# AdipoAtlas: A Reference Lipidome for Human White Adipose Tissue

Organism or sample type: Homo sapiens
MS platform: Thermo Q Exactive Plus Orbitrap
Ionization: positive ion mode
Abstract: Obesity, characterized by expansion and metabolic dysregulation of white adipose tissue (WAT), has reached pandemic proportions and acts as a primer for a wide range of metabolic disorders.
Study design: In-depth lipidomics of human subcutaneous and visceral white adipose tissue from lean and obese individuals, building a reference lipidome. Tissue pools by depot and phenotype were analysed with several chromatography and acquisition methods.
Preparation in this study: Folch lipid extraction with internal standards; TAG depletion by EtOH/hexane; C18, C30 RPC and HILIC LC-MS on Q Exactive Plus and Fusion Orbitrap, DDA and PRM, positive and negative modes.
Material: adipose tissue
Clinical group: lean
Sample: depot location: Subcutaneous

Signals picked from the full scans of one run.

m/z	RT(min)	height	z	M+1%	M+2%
222.005	8.61	5.1e5	-	-	-
468.309	8.62	1.8e6	-	-	-
562.344	8.64	1.5e6	1	22	-
316.249	8.64	6.7e5	1	20	-
469.312	8.64	4.4e5	1	13	-
510.392	8.67	8.0e5	1	26	6
432.244	8.67	3.5e5	1	19	-
562.846	8.68	7.3e5	1	12	-
158.013	8.68	1.7e6	-	-	-
154.059	8.70	4.4e5	-	-	-
508.377	8.71	1.7e6	1	26	4
166.086	8.71	2.7e5	-	-	-
632.744	8.73	2.6e5	-	-	-
162.969	8.74	4.2e5	-	-	-
530.281	8.77	1.2e6	1	28	-
550.352	8.77	4.5e5	-	-	-
451.215	8.80	7.9e5	1	23	-
214.085	8.80	6.0e5	-	-	-
177.055	8.81	4.8e5	-	-	-
193.986	8.81	3.2e5	-	-	-
550.853	8.81	2.8e5	2	37	-
175.985	8.81	1.2e6	-	-	-
210.059	8.81	8.4e5	-	-	-
474.291	8.81	4.6e5	1	25	-
159.970	8.82	1.7e6	-	-	-
158.973	8.82	7.6e5	-	-	-
199.189	8.84	9.6e5	-	-	-
189.074	8.85	2.9e5	-	-	-
211.013	8.87	9.7e5	-	-	-
441.755	8.87	2.2e5	-	-	-
618.069	8.90	2.9e5	3	58	-
718.550	8.93	1.3e6	1	44	9
211.013	8.93	9.3e5	-	-	-
617.735	8.93	2.9e5	-	-	-
159.031	8.98	3.6e5	-	-	-
288.217	9.00	4.9e5	-	-	-
176.023	9.00	3.6e5	-	-	-
159.970	9.04	1.6e6	-	-	-
584.357	9.06	1.7e6	-	-	-
584.859	9.09	9.2e5	2	40	-
301.285	9.10	3.0e5	-	-	-
162.969	9.11	4.3e5	-	-	-
463.768	9.11	2.8e5	-	-	-
159.970	9.12	1.6e6	-	-	-
476.271	9.15	2.4e5	1	23	-
481.281	9.16	3.1e5	-	-	-
211.013	9.17	8.7e5	-	-	-
572.365	9.19	5.2e5	2	56	-
574.308	9.19	1.1e6	-	-	-
211.013	9.20	8.9e5	-	-	-
214.095	9.21	5.1e5	-	-	-
575.311	9.22	3.1e5	-	-	-
159.970	9.25	1.7e6	-	-	-
495.242	9.26	3.6e5	1	24	-
518.318	9.26	2.3e5	1	24	-
211.013	9.32	9.2e5	-	-	-
158.973	9.32	6.9e5	-	-	-
650.898	9.32	2.5e6	-	-	-
159.970	9.32	1.6e6	-	-	-
651.399	9.32	9.6e5	-	-	-
214.085	9.33	5.4e5	-	-	-
158.013	9.36	1.7e6	-	-	-
439.609	9.38	4.4e5	-	-	-
211.013	9.40	9.7e5	-	-	-
211.013	9.45	8.7e5	-	-	-
439.943	9.45	2.9e5	-	-	-
260.186	9.47	4.0e5	1	18	-
606.370	9.49	1.8e6	2	56	-
153.114	9.49	2.2e5	-	-	-
608.394	9.51	2.2e5	-	-	-
485.781	9.52	2.6e5	-	-	-
594.378	9.53	4.9e5	2	66	-
162.969	9.56	4.2e5	-	-	-
211.013	9.57	9.5e5	-	-	-
177.055	9.59	4.7e5	-	-	-
214.084	9.62	6.0e5	-	-	-
651.901	9.68	3.2e5	-	-	-
673.914	9.69	3.0e5	-	-	-
211.013	9.72	9.9e5	-	-	-
241.204	9.72	5.5e5	2	30	-
618.334	9.73	8.5e5	1	30	-
177.055	9.74	4.8e5	-	-	-
454.284	9.75	7.8e5	3	70	-
255.227	9.76	1.4e6	1	13	-
246.170	9.77	4.8e5	-	-	-
235.238	9.78	2.5e6	1	14	-
158.154	9.79	6.4e5	-	-	-
591.347	9.80	2.4e5	-	-	-
165.051	9.83	2.3e6	-	-	-
616.391	9.83	5.2e5	2	67	-
628.383	9.85	1.7e6	2	65	-
159.970	9.85	1.5e6	-	-	-
211.013	9.85	1.0e6	-	-	-
162.969	9.88	4.2e5	-	-	-
214.085	9.90	6.0e5	-	-	-
158.013	9.91	1.5e6	-	-	-
507.795	9.91	3.1e5	-	-	-
158.973	9.94	7.3e5	-	-	-
672.911	9.98	2.3e6	2	42	-
167.049	9.98	3.6e5	-	-	-
189.074	10.02	2.6e5	-	-	-
652.420	10.06	2.4e5	1	45	-
695.426	10.09	6.5e5	-	-	-
238.943	10.10	2.5e5	-	-	-
578.339	10.12	1.7e6	1	30	-
469.294	10.15	7.4e5	3	46	-
235.173	10.16	7.7e5	1	14	-
158.013	10.18	1.4e6	-	-	-
468.960	10.18	1.1e6	-	-	-
211.013	10.18	1.1e6	-	-	-
232.155	10.18	2.3e5	-	-	-
331.684	10.18	2.2e5	-	-	-
662.360	10.19	5.5e5	1	31	-
340.197	10.19	4.5e5	2	38	-
162.969	10.19	3.9e5	-	-	-
638.906	10.19	3.1e5	2	56	-
211.013	10.22	1.1e6	-	-	-
503.294	10.23	4.5e5	-	-	-
650.396	10.24	1.7e6	1	26	-
158.973	10.24	7.3e5	-	-	-
638.404	10.25	4.9e5	-	-	-
194.118	10.29	3.0e5	-	-	-
650.898	10.30	1.1e6	1	14	-
694.924	10.31	1.5e6	1	15	-
211.013	10.34	1.1e6	-	-	-
160.023	10.34	2.4e5	-	-	-
529.808	10.35	3.3e5	-	-	-
674.433	10.35	2.5e5	-	-	-
694.422	10.36	2.3e6	-	-	-
159.970	10.41	1.6e6	-	-	-
158.013	10.41	1.5e6	-	-	-
660.417	10.44	4.7e5	1	27	-
162.969	10.47	4.1e5	-	-	-
158.013	10.51	1.5e6	-	-	-
660.919	10.51	3.4e5	-	-	-
622.365	10.54	9.5e5	1	29	7
214.085	10.54	6.4e5	-	-	-
211.013	10.55	1.3e6	-	-	-
159.970	10.56	1.4e6	-	-	-
162.969	10.57	3.8e5	-	-	-
158.973	10.59	7.4e5	-	-	-
159.970	10.60	1.6e6	-	-	-
177.055	10.60	4.6e5	-	-	-
362.210	10.60	9.8e5	2	44	-
353.697	10.60	2.5e5	2	38	-
706.386	10.61	2.5e5	-	-	-
738.449	10.63	8.2e5	-	-	-
218.139	10.64	9.7e5	-	-	-
158.973	10.64	7.2e5	-	-	-
221.158	10.64	3.4e5	1	12	-
454.284	10.65	3.3e5	3	72	-
165.051	10.66	2.4e6	-	-	-
200.023	10.66	2.5e5	-	-	-
158.154	10.67	5.9e5	-	-	-
672.911	10.68	1.0e6	1	17	-
158.973	10.71	7.2e5	-	-	-
193.986	10.71	4.4e5	-	-	-
159.031	10.71	3.2e5	-	-	-
672.409	10.72	1.4e6	1	31	4
484.304	10.72	4.2e5	-	-	-
483.635	10.73	1.2e6	-	-	-
194.118	10.73	5.3e5	-	-	-
682.430	10.73	4.1e5	2	86	-
716.436	10.74	1.4e6	2	72	-
333.941	10.74	2.9e5	-	-	-
211.013	10.78	1.4e6	-	-	-
551.821	10.78	3.4e5	-	-	-
483.970	10.79	9.7e5	-	-	-
158.973	10.79	7.5e5	-	-	-
211.013	10.81	1.4e6	-	-	-
258.170	10.81	3.9e5	1	19	-
214.085	10.82	8.0e5	-	-	-
177.981	10.89	4.8e5	-	-	-
525.809	10.90	2.5e5	-	-	-
342.213	10.92	9.0e5	2	31	-
297.991	10.92	3.8e5	-	-	-
666.391	10.92	3.4e5	1	26	-
229.155	10.95	2.7e5	1	14	-
333.699	10.95	2.7e5	-	-	-
211.013	10.97	1.5e6	-	-	-
158.013	10.97	1.5e6	-	-	-
695.425	10.98	3.4e5	-	-	-
613.360	10.98	2.3e5	-	-	-
158.973	10.99	8.2e5	-	-	-
159.031	10.99	3.5e5	-	-	-
333.941	10.99	3.0e5	-	-	-
525.308	11.01	4.9e5	-	-	-
384.223	11.02	1.0e6	2	40	-
704.443	11.02	3.3e5	2	75	-
694.422	11.04	1.0e6	2	65	-
468.960	11.06	5.5e5	-	-	-
162.969	11.06	3.5e5	-	-	-
158.973	11.10	8.2e5	-	-	-
498.311	11.11	1.2e6	-	-	-
469.294	11.11	4.2e5	-	-	-
739.452	11.11	3.2e5	-	-	-
498.979	11.13	4.1e5	-	-	-
498.645	11.14	9.2e5	-	-	-
738.950	11.14	5.6e5	-	-	-
159.970	11.15	1.5e6	-	-	-
256.965	11.15	2.6e5	-	-	-
194.118	11.17	1.9e6	1	12	-
166.052	11.17	3.7e5	-	-	-
207.142	11.17	5.7e5	-	-	-
159.970	11.20	1.6e6	-	-	-
177.981	11.20	4.8e5	-	-	-
493.651	11.20	2.8e5	3	63	-
158.013	11.21	1.4e6	-	-	-
760.963	11.21	3.3e5	1	23	-
393.228	11.23	3.2e5	-	-	-
167.049	11.23	3.7e5	-	-	-
162.969	11.24	4.0e5	-	-	-
158.154	11.26	5.6e5	-	-	-
573.834	11.26	2.9e5	-	-	-
726.958	11.29	2.3e5	-	-	-
364.226	11.31	9.4e5	2	33	-
547.822	11.32	2.8e5	-	-	-
158.973	11.33	7.9e5	-	-	-
158.013	11.34	1.6e6	-	-	-
177.981	11.34	4.8e5	-	-	-
159.031	11.34	3.5e5	-	-	-
483.970	11.35	4.7e5	-	-	-
379.991	11.36	2.4e5	-	-	-
177.981	11.36	4.8e5	-	-	-
274.975	11.36	2.3e5	-	-	-
159.970	11.38	1.7e6	-	-	-
158.973	11.38	8.1e5	-	-	-
547.321	11.38	4.9e5	-	-	-
210.029	11.38	3.7e5	-	-	-
315.964	11.38	3.2e5	-	-	-
406.236	11.40	9.1e5	2	35	-
716.436	11.40	7.7e5	2	75	-
233.915	11.40	6.8e5	-	-	-
235.913	11.40	6.5e5	-	-	-
527.662	11.40	6.2e5	3	82	-
483.635	11.40	5.9e5	1	17	-
782.475	11.40	2.5e5	2	95	-
726.456	11.40	2.4e5	1	37	-
760.462	11.41	5.1e5	-	-	-
193.002	11.42	2.9e5	-	-	-
175.976	11.43	3.0e5	-	-	-
512.986	11.43	1.1e6	1	15	-
484.304	11.44	2.6e5	-	-	-
513.321	11.48	8.3e5	3	46	-
159.970	11.49	1.7e6	-	-	-
158.013	11.49	1.5e6	-	-	-
211.013	11.50	1.9e6	-	-	-
569.334	11.52	3.2e5	2	51	-
595.847	11.52	2.3e5	2	64	-
415.242	11.55	5.1e5	-	-	-
528.330	11.57	2.6e5	-	-	-
203.996	11.58	2.9e5	-	-	-
159.970	11.66	1.3e6	-	-	-
151.098	11.68	2.7e5	-	-	-
386.239	11.74	3.9e5	-	-	-
184.003	11.74	3.4e5	-	-	-
171.149	11.74	5.5e5	-	-	-
199.039	11.76	1.2e6	-	-	-
165.114	11.76	2.3e5	-	-	-
161.968	11.81	3.6e5	-	-	-
202.014	11.81	3.0e5	-	-	-
176.023	11.82	9.1e5	1	6	-
158.973	11.83	1.4e6	-	-	-
217.050	11.83	5.7e5	1	9	-
165.114	11.84	8.0e5	-	-	-
199.189	11.85	1.0e6	-	-	-
199.039	11.86	2.3e6	-	-	-
214.095	11.94	4.6e5	-	-	-
175.098	11.94	4.7e5	-	-	-
223.097	11.96	4.9e5	-	-	-
187.098	12.06	2.5e5	-	-	-
193.145	12.06	2.5e5	-	-	-
193.145	12.14	2.8e5	-	-	-
158.973	12.17	1.0e6	-	-	-
193.145	12.18	3.0e5	-	-	-
214.109	12.22	2.3e5	-	-	-
193.145	12.23	2.7e5	-	-	-
214.085	12.26	4.5e5	-	-	-
193.145	12.29	3.2e5	-	-	-
193.145	12.33	3.3e5	-	-	-
214.084	12.42	5.2e5	-	-	-
223.097	12.46	4.4e5	-	-	-
178.109	12.47	2.4e6	-	-	-
193.145	12.48	4.2e5	-	-	-
214.109	12.48	2.8e5	-	-	-
168.133	12.48	2.6e5	-	-	-
207.124	12.48	2.4e5	-	-	-
223.097	12.52	5.0e5	-	-	-
214.085	12.53	4.6e5	-	-	-
187.098	12.54	2.7e5	-	-	-
151.097	12.58	2.9e5	-	-	-
193.145	12.58	3.4e5	-	-	-
182.093	12.58	2.4e5	-	-	-
155.974	12.61	3.6e5	-	-	-
214.095	12.62	3.5e5	-	-	-
167.129	12.63	2.1e6	-	-	-
194.140	12.63	1.4e6	-	-	-
155.129	12.63	1.2e6	-	-	-
161.082	12.63	1.2e6	-	-	-
154.098	12.63	8.6e5	-	-	-
221.151	12.63	5.2e5	-	-	-
196.156	12.63	4.8e5	-	-	-
154.134	12.63	4.8e5	-	-	-
156.113	12.63	4.0e5	-	-	-
193.145	12.63	4.0e5	-	-	-
195.161	12.63	2.3e5	-	-	-
197.140	12.63	2.3e5	-	-	-
214.085	12.64	5.0e5	-	-	-
187.098	12.68	2.4e5	-	-	-
193.145	12.70	3.1e5	-	-	-
214.084	12.75	4.6e5	-	-	-
214.095	12.76	3.8e5	-	-	-
277.201	12.80	2.9e5	-	-	-
214.086	12.83	4.8e5	-	-	-
214.085	12.83	4.5e5	-	-	-
162.113	12.84	8.5e5	-	-	-
193.145	12.86	2.9e5	-	-	-
193.145	12.91	2.9e5	-	-	-
170.027	12.94	3.3e5	-	-	-
220.120	12.96	3.8e5	-	-	-
187.098	12.96	2.8e5	-	-	-
171.169	12.96	2.7e5	-	-	-
197.001	12.96	2.4e5	-	-	-
180.125	12.96	1.5e6	-	-	-
218.140	12.96	6.9e5	-	-	-
164.118	12.96	5.5e5	-	-	-
193.145	12.96	4.9e5	-	-	-
235.167	12.96	4.7e5	-	-	-
259.167	12.96	3.0e5	-	-	-
205.145	12.96	2.6e5	-	-	-
214.084	13.01	4.0e5	-	-	-
193.145	13.08	3.7e5	-	-	-
247.131	13.12	2.7e5	-	-	-
233.115	13.12	2.6e5	-	-	-
192.125	13.13	2.7e6	1	11	3
178.109	13.13	2.5e6	-	-	-
179.129	13.13	1.5e6	-	-	-
206.140	13.13	1.4e6	1	10	-
167.093	13.13	1.1e6	-	-	-
219.135	13.13	9.9e5	-	-	-
181.109	13.13	9.0e5	-	-	-
233.151	13.13	8.5e5	-	-	-
169.145	13.13	8.0e5	-	-	-
208.156	13.13	7.1e5	-	-	-
181.145	13.13	7.1e5	-	-	-
169.109	13.13	7.0e5	-	-	-
220.156	13.13	5.5e5	-	-	-
183.124	13.13	4.9e5	-	-	-
193.109	13.13	4.5e5	-	-	-
258.146	13.13	4.4e5	-	-	-
193.145	13.13	3.8e5	-	-	-
247.167	13.13	3.7e5	-	-	-
166.117	13.13	3.6e5	-	-	-
155.093	13.13	3.6e5	-	-	-
222.135	13.13	3.5e5	-	-	-
260.162	13.13	3.5e5	-	-	-
166.134	13.13	3.3e5	-	-	-
195.125	13.13	3.2e5	-	-	-
222.172	13.13	2.8e5	-	-	-
182.140	13.13	2.7e5	-	-	-
274.178	13.13	2.6e5	-	-	-
170.093	13.13	2.4e5	-	-	-
223.119	13.13	2.2e5	-	-	-
246.146	13.13	2.2e5	-	-	-
207.136	13.13	2.2e5	-	-	-
168.113	13.14	3.9e5	-	-	-
270.146	13.14	3.5e5	-	-	-
215.096	13.15	2.3e5	-	-	-
191.129	13.19	7.9e5	-	-	-
245.151	13.19	5.9e5	1	13	-
193.145	13.19	5.3e5	-	-	-
243.136	13.19	4.9e5	-	-	-
272.162	13.19	4.1e5	-	-	-
232.156	13.19	3.5e5	-	-	-
203.129	13.19	2.9e5	-	-	-
234.172	13.19	2.6e5	-	-	-
201.114	13.19	2.6e5	-	-	-
284.162	13.19	2.3e5	-	-	-
262.178	13.19	2.3e5	-	-	-
214.085	13.21	4.1e5	-	-	-
214.085	13.25	5.6e5	-	-	-
183.088	13.26	5.1e5	-	-	-
230.140	13.26	3.4e5	-	-	-
205.145	13.26	2.5e5	-	-	-
224.115	13.26	2.2e5	-	-	-
214.096	13.27	3.9e5	-	-	-
214.084	13.33	4.3e5	-	-	-
158.093	13.35	5.8e5	-	-	-
177.077	13.35	3.4e5	-	-	-
193.145	13.35	3.3e5	-	-	-
214.109	13.35	3.1e5	-	-	-
210.135	13.35	3.1e5	-	-	-
234.135	13.35	2.2e5	-	-	-
196.120	13.35	2.2e5	-	-	-
194.104	13.36	3.5e5	-	-	-
256.131	13.40	3.8e5	-	-	-
214.086	13.41	3.7e5	-	-	-
276.196	13.41	2.2e5	-	-	-
176.093	13.42	1.8e6	1	10	-
217.120	13.42	1.2e6	1	11	-
